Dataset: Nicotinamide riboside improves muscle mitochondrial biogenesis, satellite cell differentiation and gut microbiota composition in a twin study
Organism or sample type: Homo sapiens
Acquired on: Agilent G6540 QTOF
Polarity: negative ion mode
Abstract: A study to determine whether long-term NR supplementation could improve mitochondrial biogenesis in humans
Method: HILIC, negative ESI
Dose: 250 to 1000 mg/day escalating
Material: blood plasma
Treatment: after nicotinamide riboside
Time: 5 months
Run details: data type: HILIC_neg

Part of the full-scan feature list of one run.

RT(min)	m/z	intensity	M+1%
1.33	715.005	1.1e3	-
1.33	527.002	1.0e3	-
1.33	761.007	9.9e2	-
1.33	618.997	8.8e2	-
1.34	524.998	1.1e3	-
1.34	699.007	1.1e3	-
1.34	280.985	9.6e2	-
1.35	423.003	1.4e3	-
1.35	643.006	1.2e3	-
1.35	590.998	1.2e3	-
1.35	542.992	1.1e3	-
1.35	499.001	1.1e3	-
1.35	316.998	1.1e3	-
1.35	669.006	1.0e3	-
1.35	282.996	1.0e3	-
1.35	651.009	1.0e3	-
1.35	429.003	8.8e2	-
1.36	482.996	1.3e3	-
1.37	665.000	9.9e2	-
1.37	633.009	9.5e2	-
1.37	570.994	9.4e2	-
1.39	944.589	1.1e3	54
1.39	1033.649	9.8e2	-
1.39	1103.652	8.8e2	71
1.40	510.997	1.4e3	-
1.40	360.994	1.1e3	-
1.40	328.996	9.6e2	-
1.40	773.005	9.5e2	-
1.41	616.994	1.2e3	-
1.41	677.006	1.1e3	-
1.41	537.004	1.1e3	-
1.41	460.998	1.0e3	-
1.42	314.990	1.3e3	-
1.42	496.997	1.3e3	-
1.42	595.001	1.3e3	-
1.42	388.997	1.3e3	-
1.42	582.341	1.2e3	-
1.42	683.008	1.1e3	-
1.42	759.007	1.1e3	-
1.42	250.997	1.1e3	-
1.42	891.004	9.3e2	-
1.43	456.995	1.4e3	-
1.43	394.991	1.4e3	-
1.43	346.996	1.3e3	-
1.43	600.995	1.2e3	-
1.43	635.000	1.2e3	-
1.43	258.997	1.2e3	-
1.43	373.000	1.2e3	-
1.43	428.993	1.2e3	-
1.43	278.989	1.2e3	-
1.43	404.994	1.2e3	-
1.43	633.001	1.2e3	-
1.43	310.997	1.0e3	-
1.43	628.998	1.0e3	-
1.43	292.991	9.9e2	-
1.43	753.005	9.0e2	-
1.44	368.991	1.4e3	-
1.44	302.990	1.3e3	-
1.44	446.997	1.3e3	-
1.44	486.997	1.3e3	-
1.44	366.998	1.2e3	-
1.44	462.996	1.1e3	-
1.44	588.995	1.1e3	-
1.44	725.000	9.3e2	-
1.44	736.997	9.1e2	-
1.44	799.005	9.0e2	-
1.44	845.004	8.8e2	-
1.45	320.997	1.4e3	-
1.45	444.995	1.4e3	-
1.45	448.998	1.3e3	-
1.45	414.994	1.2e3	-
1.45	506.995	1.2e3	-
1.45	655.000	1.2e3	-
1.45	392.996	1.2e3	-
1.45	825.005	1.2e3	-
1.45	705.004	1.0e3	-
1.45	653.000	1.0e3	-
1.45	378.994	1.0e3	-
1.45	284.995	9.8e2	-
1.45	839.005	9.1e2	-
1.46	240.988	1.1e3	-
1.46	502.994	1.1e3	-
1.46	689.002	1.1e3	-
1.46	610.994	1.1e3	-
1.46	436.998	1.1e3	-
1.46	672.999	1.0e3	-
1.46	807.007	9.8e2	-
1.47	418.994	1.3e3	-
1.47	508.996	1.3e3	-
1.47	647.002	1.3e3	-
1.47	617.002	1.3e3	-
1.47	442.995	1.2e3	-
1.47	438.994	1.1e3	-
1.47	426.993	1.1e3	-
1.47	582.999	1.1e3	-
1.47	230.990	9.6e2	-
1.47	288.996	9.1e2	-
1.48	474.994	1.4e3	-
1.48	354.994	1.3e3	-
1.48	558.997	1.2e3	-
